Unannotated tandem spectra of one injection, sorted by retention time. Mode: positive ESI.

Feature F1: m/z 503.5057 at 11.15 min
[82.9324, 19] | [278.2552, 20] | [331.3604, 21] | [457.4761, 71] | [458.4775, 20] | [458.5383, 20] | [501.5298, 20] | [501.5994, 32] | [501.6559, 29] | [503.5070, 100]

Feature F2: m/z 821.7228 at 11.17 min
[237.1638, 43] | [283.1843, 74] | [284.1930, 43] | [334.2402, 80] | [352.2539, 52] | [779.1662, 42] | [817.7376, 52] | [818.8349, 75] | [819.8279, 76] | [821.7280, 100]

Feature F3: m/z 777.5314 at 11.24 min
[139.1134, 19] | [190.1174, 19] | [226.9526, 27] | [233.1668, 24] | [504.2921, 23] | [505.2895, 19] | [774.5132, 100] | [774.6133, 19] | [775.5120, 78] | [777.5392, 61]

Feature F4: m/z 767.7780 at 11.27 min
[107.1112, 12] | [158.9956, 16] | [247.1425, 15] | [288.1803, 14] | [307.2300, 12] | [308.2155, 100] | [335.1873, 12] | [375.3772, 12] | [476.9308, 13] | [666.6813, 15]

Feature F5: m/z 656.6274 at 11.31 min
[149.0940, 9] | [167.0638, 9] | [261.0079, 10] | [268.2686, 9] | [278.3122, 10] | [352.3214, 15] | [477.4174, 24] | [544.4756, 38] | [654.6038, 12] | [656.6240, 100]

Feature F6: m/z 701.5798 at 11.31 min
[187.1100, 32] | [227.0006, 18] | [589.4309, 81] | [590.4348, 45] | [645.5062, 100] | [646.5065, 20] | [671.5306, 30] | [699.5654, 30] | [699.5982, 40] | [701.5769, 34]

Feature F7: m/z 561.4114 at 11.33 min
[175.0351, 13] | [282.2841, 15] | [313.9731, 12] | [337.1612, 28] | [449.2831, 65] | [449.3346, 14] | [450.2950, 26] | [559.3810, 47] | [559.5192, 75] | [561.4102, 100]

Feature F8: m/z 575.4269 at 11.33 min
[187.1494, 12] | [200.9494, 12] | [251.1684, 12] | [295.1870, 13] | [297.3239, 10] | [463.2938, 20] | [515.4144, 10] | [573.3574, 15] | [573.4775, 12] | [575.4240, 100]

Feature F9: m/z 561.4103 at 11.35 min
[135.1185, 17] | [334.2662, 17] | [337.1607, 21] | [345.1958, 17] | [449.2873, 43] | [450.2865, 33] | [515.3218, 22] | [559.3765, 100] | [559.5157, 69] | [561.4118, 91]

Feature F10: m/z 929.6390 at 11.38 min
[117.0777, 11] | [179.1034, 13] | [229.1464, 14] | [244.1691, 17] | [448.8933, 11] | [493.3761, 12] | [624.8865, 15] | [656.4733, 16] | [869.6201, 31] | [929.6432, 100]

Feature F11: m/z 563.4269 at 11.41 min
[135.0078, 15] | [282.2784, 25] | [339.1766, 13] | [451.3000, 15] | [493.3822, 14] | [515.3127, 12] | [560.5227, 14] | [561.3254, 38] | [561.4118, 30] | [563.4249, 100]

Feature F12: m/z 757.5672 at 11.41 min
[118.0823, 26] | [177.1375, 16] | [264.1222, 21] | [267.1571, 17] | [284.8133, 18] | [322.1591, 16] | [356.2229, 19] | [643.9128, 16] | [753.6039, 18] | [757.5700, 100]

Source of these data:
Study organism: Homo sapiens
MS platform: maXis
Preparation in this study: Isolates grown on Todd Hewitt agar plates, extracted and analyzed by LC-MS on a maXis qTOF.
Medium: Todd Hewitt agar
Material: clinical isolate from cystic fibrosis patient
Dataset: CF Strains Todd Hewitt Agar
Keywords: Cystic fibrosis, bacterial isolates
